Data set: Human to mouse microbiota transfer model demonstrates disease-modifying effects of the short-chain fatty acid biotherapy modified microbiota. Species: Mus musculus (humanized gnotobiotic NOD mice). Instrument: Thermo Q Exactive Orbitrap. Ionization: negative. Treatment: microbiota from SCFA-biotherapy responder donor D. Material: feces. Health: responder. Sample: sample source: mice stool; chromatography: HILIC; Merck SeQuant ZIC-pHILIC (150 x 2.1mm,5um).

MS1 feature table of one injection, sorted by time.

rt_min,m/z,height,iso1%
10.19,230.067,8.5e5,-
10.19,141.019,6.7e5,-
10.19,305.116,5.5e5,-
10.19,237.041,4.8e5,-
10.19,394.135,3.8e5,-
10.19,122.061,3.4e5,-
10.19,472.146,3.3e5,-
10.19,445.140,3.3e5,-
10.21,385.092,1.0e6,-
10.21,112.051,6.6e5,-
10.21,329.135,5.3e5,-
10.21,350.135,4.3e5,-
10.21,279.097,4.0e5,-
10.21,335.125,3.7e5,-
10.21,421.129,3.5e5,-
10.21,310.066,3.4e5,-
10.21,162.056,3.4e5,-
10.21,466.155,3.1e5,-
10.23,273.038,1.8e6,-
10.23,563.140,1.8e6,-
10.23,303.157,7.2e5,-
10.23,280.084,5.6e5,-
10.23,431.177,4.5e5,-
10.23,223.082,4.3e5,-
10.24,248.066,1.1e6,-
10.24,429.161,7.8e5,-
10.24,267.018,5.4e5,-
10.24,286.105,4.6e5,-
10.24,293.088,3.6e5,-
10.24,213.032,3.1e5,-
10.26,181.051,1.9e6,-
10.26,539.140,1.2e6,32
10.26,245.114,5.7e5,-
10.26,292.083,5.1e5,-
10.26,453.173,4.5e5,-
10.26,273.081,3.1e5,-
10.27,228.099,2.3e6,-
10.27,202.108,2.3e6,-
10.27,220.073,1.7e6,-
10.27,270.074,1.1e6,-
10.27,384.077,7.0e5,66
10.27,360.092,5.0e5,-
10.27,276.109,3.6e5,-
10.27,303.120,3.5e5,-
10.27,477.170,3.1e5,-
10.29,196.073,2.1e6,-
10.29,282.121,1.3e6,-
10.29,281.066,5.2e5,-
10.29,340.103,4.9e5,-
10.29,326.124,4.2e5,-
10.30,91.040,2.1e6,-
10.30,202.088,1.7e6,-
10.30,379.126,6.6e5,-
10.30,159.066,5.3e5,-
10.30,87.008,4.4e5,-
10.30,355.198,3.9e5,-
10.30,213.041,3.4e5,-
10.30,260.087,3.4e5,-
10.30,316.151,3.3e5,-
10.32,237.099,1.4e6,-
10.32,172.025,1.3e6,-
10.32,570.135,1.2e6,31
10.32,288.055,8.7e5,-
10.32,284.044,8.3e5,-
10.32,195.066,7.2e5,-
10.32,154.014,6.4e5,-
10.32,414.140,6.2e5,-
10.32,149.082,5.6e5,-
10.32,253.131,4.4e5,-
10.32,155.082,3.9e5,-
10.32,282.097,3.3e5,-
10.33,317.136,2.5e6,-
10.33,247.093,2.3e6,-
10.33,201.041,1.9e6,-
10.33,239.067,1.8e6,22
10.33,307.130,9.6e5,-
10.33,396.129,7.7e5,-
10.33,306.098,6.1e5,-
10.33,452.141,4.4e5,-
10.33,242.102,4.1e5,-
10.33,345.130,3.9e5,-
10.33,110.025,3.7e5,-
10.33,151.026,3.6e5,-
10.33,215.076,3.4e5,-
10.35,158.064,5.9e5,-
10.35,248.077,4.0e5,-
10.35,433.113,3.6e5,-
10.35,201.077,3.6e5,-
10.35,209.047,3.3e5,-
10.35,431.083,3.2e5,-
10.36,256.094,1.9e6,-
10.36,153.039,7.9e5,-
10.36,202.114,5.2e5,-
10.36,393.151,4.8e5,-
10.36,500.195,4.6e5,-
10.36,231.124,4.1e5,-
10.38,259.082,3.0e6,-
10.38,159.030,1.9e6,-
10.38,245.030,1.8e6,-
10.38,181.037,1.7e6,-
